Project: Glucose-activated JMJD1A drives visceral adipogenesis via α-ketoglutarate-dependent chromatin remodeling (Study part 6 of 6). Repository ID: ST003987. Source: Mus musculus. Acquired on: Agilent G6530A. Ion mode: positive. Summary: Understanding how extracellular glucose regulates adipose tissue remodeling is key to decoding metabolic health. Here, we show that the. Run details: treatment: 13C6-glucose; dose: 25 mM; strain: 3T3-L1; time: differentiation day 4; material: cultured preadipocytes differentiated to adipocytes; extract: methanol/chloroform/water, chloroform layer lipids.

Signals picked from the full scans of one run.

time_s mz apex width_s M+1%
443 241.214 3.1e2 56 -
443 372.102 2.2e2 3 -
443 270.275 2.1e2 5 -
443 508.373 5.4e2 8 -
443 225.132 3.6e2 16 -
444 256.297 5.1e2 11 -
444 107.071 4.0e2 11 -
444 404.234 3.8e2 31 -
444 400.372 2.9e2 10 26
444 141.111 2.8e2 4 -
444 297.243 2.2e2 15 -
445 311.313 4.7e2 11 -
445 228.230 3.2e2 13 -
445 402.301 2.3e2 7 -
445 339.289 6.3e2 9 -
445 303.288 4.6e2 7 -
445 401.297 4.4e2 13 -
445 474.357 3.6e2 8 -
445 373.258 3.0e2 8 -
445 261.149 2.3e2 13 -
445 123.050 2.2e2 7 -
446 114.109 2.6e2 9 -
447 538.385 4.7e2 11 -
447 510.389 3.6e2 8 -
447 296.244 4.2e2 29 -
447 116.110 3.1e2 4 -
447 272.254 2.4e2 29 -
447 183.090 2.3e2 11 -
448 248.164 3.1e2 56 -
448 226.199 3.1e2 11 -
448 112.078 2.9e2 22 -
448 237.183 2.8e2 14 -
448 172.116 2.5e2 4 -
449 406.218 3.2e2 11 -
449 415.311 2.4e2 5 -
450 374.324 5.1e2 6 -
450 358.301 3.8e2 11 -
450 269.217 4.3e2 6 -
450 145.099 2.5e2 15 -
450 163.135 2.4e2 14 -
451 467.328 5.0e2 8 -
451 296.239 3.7e2 9 -
451 265.253 3.3e2 10 -
451 158.084 2.5e2 14 -
452 219.175 2.6e2 7 -
452 148.095 2.2e2 10 -
452 261.145 2.2e2 9 -
452 434.363 4.7e2 5 31
452 355.283 4.4e2 9 -
452 280.164 4.2e2 12 -
452 399.326 3.3e2 9 -
452 341.302 2.3e2 4 -
452 848.764 2.2e2 12 -
453 127.111 3.2e2 19 -
453 413.322 2.8e2 4 -
453 123.045 2.3e2 6 -
453 361.222 2.2e2 21 -
454 280.161 4.5e2 43 -
454 116.106 3.8e2 3 -
454 105.035 2.2e2 13 -
454 153.094 2.1e2 5 -
454 105.068 4.5e2 11 -
454 133.089 2.6e2 10 -
455 300.291 3.2e2 8 -
456 311.310 4.3e2 29 -
456 358.369 3.7e2 7 -
456 125.069 2.9e2 19 -
456 112.076 2.8e2 18 -
456 114.092 2.5e2 14 -
456 290.284 6.3e2 7 -
456 345.299 2.7e2 7 -
456 372.346 2.7e2 5 -
456 121.100 2.6e2 8 -
456 185.118 2.3e2 7 -
457 228.194 7.8e2 5 -
457 431.382 2.8e2 3 -
457 155.073 2.4e2 12 -
457 657.238 2.3e2 6 -
457 291.285 2.2e2 5 -
457 261.148 2.2e2 5 -
458 209.156 3.2e2 3 -
458 155.109 3.1e2 22 -
458 430.358 2.7e2 6 -
458 130.052 2.2e2 18 -
458 244.191 2.2e2 7 -
458 385.346 4.0e2 4 -
458 168.123 3.2e2 44 -
458 386.347 2.5e2 7 -
458 253.184 2.4e2 8 -
459 436.342 3.3e2 19 -
459 101.067 3.2e2 7 -
459 102.127 2.7e2 11 -
459 311.257 2.7e2 4 -
459 297.246 2.4e2 4 -
459 367.333 2.3e2 3 -
460 366.370 6.1e2 23 -
460 145.088 5.0e2 3 -
460 122.096 3.2e2 14 -
462 225.132 3.8e2 11 -
462 467.456 3.4e2 3 -
462 415.307 2.8e2 16 -
463 207.162 3.2e2 9 -
463 924.012 3.1e2 17 -
464 328.318 5.2e2 5 -
464 283.264 5.6e2 9 -
464 107.070 2.6e2 17 -
465 300.291 7.3e2 4 -
465 163.134 3.0e2 38 -
465 373.257 3.0e2 13 -
465 287.233 2.9e2 7 -
465 427.377 2.3e2 7 -
465 117.098 2.1e2 11 -
466 123.048 2.7e2 6 -
466 169.084 2.4e2 8 -
466 519.436 2.3e2 7 -
466 399.324 2.3e2 9 -
466 406.351 2.2e2 7 -
466 183.089 2.2e2 6 -
466 360.327 5.3e2 7 35
466 552.402 5.2e2 7 36
466 463.378 3.1e2 5 -
466 362.341 2.7e2 27 -
466 359.331 2.4e2 6 -
467 187.128 6.6e2 102 -
467 339.286 3.7e2 5 -
467 434.362 2.4e2 5 -
468 142.122 3.4e2 13 -
468 371.314 2.5e2 7 -
468 253.211 2.4e2 5 -
468 226.186 5.8e2 5 -
468 315.286 4.1e2 3 -
468 237.181 3.0e2 9 -
468 424.263 2.9e2 20 -
468 105.034 2.6e2 8 -
468 127.081 2.4e2 5 -
468 425.356 2.4e2 6 -
469 401.339 6.6e2 5 -
469 244.191 5.5e2 5 -
469 188.128 2.7e2 8 -
469 373.263 2.2e2 3 -
470 404.235 2.7e2 4 -
470 396.356 2.6e2 5 -
470 365.358 4.6e2 67 -
470 209.202 2.6e2 8 -
472 357.299 2.9e2 5 -
472 413.266 2.3e2 25 -
472 311.313 3.9e2 7 -
472 235.167 2.3e2 17 -
473 366.374 4.6e2 4 -
473 133.087 3.7e2 10 -
473 430.355 2.8e2 11 -
473 448.287 2.7e2 25 -
473 155.109 2.5e2 6 -
474 360.344 6.5e2 5 -
474 269.216 4.3e2 29 -
474 302.302 4.0e2 7 34
474 629.196 2.7e2 5 -
474 425.363 2.6e2 5 -
474 628.189 3.2e2 5 -
474 107.074 2.8e2 9 -
474 226.195 2.8e2 8 -
474 225.132 2.7e2 15 -
474 822.749 2.2e2 46 -
475 373.257 3.5e2 20 -
476 101.108 6.5e2 54 -
476 185.115 3.3e2 37 -
476 441.352 2.4e2 9 -
476 105.066 5.6e2 33 -
476 420.233 3.8e2 54 -
476 407.362 3.2e2 8 -
476 406.217 3.2e2 27 -
476 255.265 2.5e2 9 -
476 301.216 2.2e2 5 -
476 123.050 2.2e2 10 -
477 387.274 6.5e2 57 -
477 213.184 2.3e2 7 -
478 298.310 6.5e2 5 22
478 172.146 5.7e2 22 -
478 533.454 3.8e2 7 48
478 436.347 3.4e2 6 -
478 311.308 5.4e2 5 -
478 109.101 4.1e2 43 -
478 376.340 3.2e2 5 -
478 112.076 2.6e2 16 -
478 125.097 2.2e2 4 -
479 111.089 4.8e2 74 -
479 389.267 3.1e2 6 -
479 219.175 2.4e2 14 -
480 414.302 7.3e2 80 -
480 396.352 4.0e2 21 -
480 296.240 4.0e2 14 -
480 369.350 3.4e2 5 -
480 145.099 2.2e2 6 -
480 101.061 2.4e2 6 -
481 117.093 2.3e2 20 -
481 373.263 2.2e2 5 -
482 209.198 3.1e2 7 -
482 253.190 2.3e2 8 -
482 538.421 3.5e2 5 -
482 115.076 2.9e2 15 -
482 155.105 2.3e2 11 -
483 595.469 6.1e2 5 34
483 237.179 4.4e2 9 -
483 431.382 3.4e2 6 -
483 155.108 2.9e2 13 -
483 207.156 2.3e2 4 -
484 387.277 6.3e2 9 -
484 165.088 4.1e2 5 -
484 774.555 4.0e2 7 -
484 522.457 3.8e2 4 -
484 538.427 3.4e2 5 -
484 427.373 2.5e2 4 -
484 313.324 5.1e2 7 -
484 774.565 4.7e2 7 -
484 494.357 3.5e2 9 46
484 424.261 2.6e2 7 -
484 343.154 2.3e2 31 -
485 130.088 3.1e2 15 -
485 125.070 2.8e2 21 -
485 153.093 2.3e2 5 -
485 139.118 2.2e2 32 -
486 207.161 3.7e2 23 -
486 404.240 2.3e2 13 -
486 168.119 2.2e2 5 -
487 521.455 7.6e2 9 -
487 269.212 4.1e2 11 -
487 255.229 3.8e2 11 -
487 127.083 2.9e2 27 -
487 807.502 2.8e2 7 -
487 130.051 2.7e2 15 -
487 462.392 2.7e2 4 -
487 227.200 2.3e2 8 -
488 253.185 2.6e2 7 -
488 171.101 2.2e2 7 -
488 648.460 3.0e2 8 52
488 444.365 2.9e2 5 -
488 209.200 2.7e2 8 -
489 1169.709 5.3e2 5 64
489 829.477 3.4e2 6 -
489 441.355 2.5e2 6 -
489 448.286 2.4e2 21 -
489 300.283 2.1e2 7 -
490 732.482 4.0e2 8 -
490 174.130 3.1e2 5 -
490 143.116 2.6e2 7 -
490 168.124 2.4e2 5 -
490 270.310 2.2e2 4 -
490 329.159 4.4e2 53 -
490 282.276 4.1e2 4 -
490 324.236 3.8e2 5 -
490 388.272 2.7e2 11 -
490 409.333 2.5e2 8 -
491 854.060 2.7e2 15 -
491 249.203 2.6e2 9 -
492 101.067 3.7e2 34 -
492 621.485 3.2e2 7 -
492 237.180 3.2e2 9 -
492 225.134 3.0e2 7 -
492 282.281 3.0e2 15 -
492 746.520 2.2e2 6 46
492 495.489 3.0e2 5 -
493 429.239 6.2e2 5 35
493 803.542 4.7e2 3 69
493 784.623 4.4e2 5 42
493 452.337 3.4e2 5 -
493 503.383 2.3e2 7 -
494 674.474 5.4e2 9 44
494 490.388 3.9e2 5 -
494 444.371 2.3e2 7 -
494 466.350 5.2e2 7 -
494 111.092 4.2e2 16 -
494 776.576 4.2e2 13 -
494 262.252 3.7e2 5 -
494 467.353 2.7e2 5 -
494 734.524 2.2e2 6 -
495 538.517 4.0e2 6 -
495 284.329 2.7e2 12 -
495 798.564 2.4e2 5 -
496 682.561 4.9e2 5 -
496 1135.700 4.6e2 7 72
496 259.191 3.5e2 5 -
496 324.230 2.8e2 6 -
496 209.202 2.6e2 5 -
496 1161.704 2.2e2 5 -
497 274.094 4.0e2 7 -
497 520.506 3.9e2 5 28
497 129.055 3.8e2 6 -
497 111.045 3.2e2 9 -
497 720.481 2.2e2 11 -
498 574.486 5.5e2 15 -
498 387.357 3.0e2 5 -
498 693.992 2.7e2 6 -
498 683.563 2.5e2 7 -
498 241.178 2.3e2 12 -
498 147.066 2.4e2 7 -
499 580.431 5.6e2 5 -
499 647.508 4.1e2 6 -
499 636.457 4.1e2 10 -
499 296.243 3.9e2 13 -
499 122.097 2.9e2 38 -
499 125.067 2.4e2 6 -
500 857.513 6.6e2 9 64
500 326.339 4.9e2 5 -
500 114.111 3.4e2 15 -
500 396.350 2.9e2 9 -
500 802.592 2.6e2 6 -
500 172.146 6.0e2 28 -
500 585.485 2.8e2 7 -
500 700.488 2.5e2 17 -
500 703.210 2.5e2 5 -
500 427.374 2.2e2 7 -
501 722.530 6.6e2 9 49
501 606.445 4.4e2 7 -
501 397.331 3.5e2 5 -
501 702.213 2.8e2 4 -
501 367.373 2.8e2 9 -
501 758.502 2.4e2 8 -
501 704.209 2.2e2 3 -
502 688.489 4.3e2 10 38
502 183.090 2.3e2 6 -
503 650.472 5.7e2 7 36
503 270.279 4.0e2 5 -
503 188.130 3.0e2 39 -
503 114.092 3.0e2 17 -
503 144.105 2.7e2 23 -
503 523.471 2.4e2 7 -
503 809.516 2.4e2 5 -
503 274.268 2.2e2 4 -
503 747.512 2.2e2 7 -
504 352.359 4.8e2 5 -
504 255.230 3.7e2 9 -
504 226.195 2.9e2 15 -
504 430.376 2.5e2 8 -
504 831.492 2.3e2 6 57
504 883.531 6.5e2 11 48
504 429.370 5.2e2 5 -
504 373.258 4.3e2 25 -
504 420.233 3.7e2 20 -
504 237.180 2.9e2 5 -
504 139.082 2.6e2 11 -
504 340.351 2.4e2 11 -
505 130.089 3.0e2 19 -
506 280.263 3.1e2 6 -
506 241.250 2.9e2 5 -
506 296.243 2.7e2 3 -
506 425.356 2.6e2 7 -
506 749.533 6.6e2 5 -
506 706.500 3.1e2 8 41
506 396.356 2.9e2 13 -
506 297.244 2.7e2 23 -
506 415.302 2.5e2 3 -
507 283.264 7.6e2 7 -
507 300.288 3.3e2 8 -
507 107.073 2.7e2 8 -
507 343.153 2.2e2 14 -
508 326.339 6.7e2 5 -
508 470.421 5.0e2 6 -
508 714.504 4.0e2 8 45
508 804.609 3.0e2 6 -
508 764.528 2.2e2 3 74
508 153.094 2.2e2 5 -
509 611.503 6.6e2 10 61
509 114.108 2.4e2 7 -
509 866.574 2.3e2 7 -
510 383.395 4.8e2 3 -
510 369.379 3.0e2 4 -
510 111.093 3.0e2 5 -
510 382.381 3.6e2 5 -
510 798.568 3.0e2 6 -
510 248.165 2.8e2 9 -
510 746.523 2.2e2 10 -
510 384.398 2.2e2 6 -
511 750.540 5.0e2 13 30
511 662.520 3.2e2 5 -
511 169.085 2.9e2 5 -
511 368.349 2.4e2 4 -
511 740.521 2.2e2 6 -
512 350.341 6.3e2 6 33
512 776.575 5.8e2 5 53
512 809.512 3.0e2 7 -
512 415.313 2.3e2 4 -
512 762.532 5.9e2 5 -
512 112.079 2.2e2 6 -
513 414.302 6.2e2 48 -
513 473.321 2.9e2 5 -
513 127.111 2.6e2 18 -
513 780.548 2.3e2 8 -
513 564.437 2.2e2 7 -
514 255.232 3.9e2 24 -
514 199.171 3.4e2 31 -
514 536.439 3.3e2 5 -
514 318.314 2.6e2 5 -
514 115.077 2.6e2 9 -
514 718.531 2.1e2 7 -
514 692.539 6.2e2 6 -
514 798.541 4.6e2 7 -
514 411.350 4.1e2 7 45
514 369.341 3.4e2 11 -
514 145.093 2.6e2 4 -
514 127.083 2.5e2 19 -
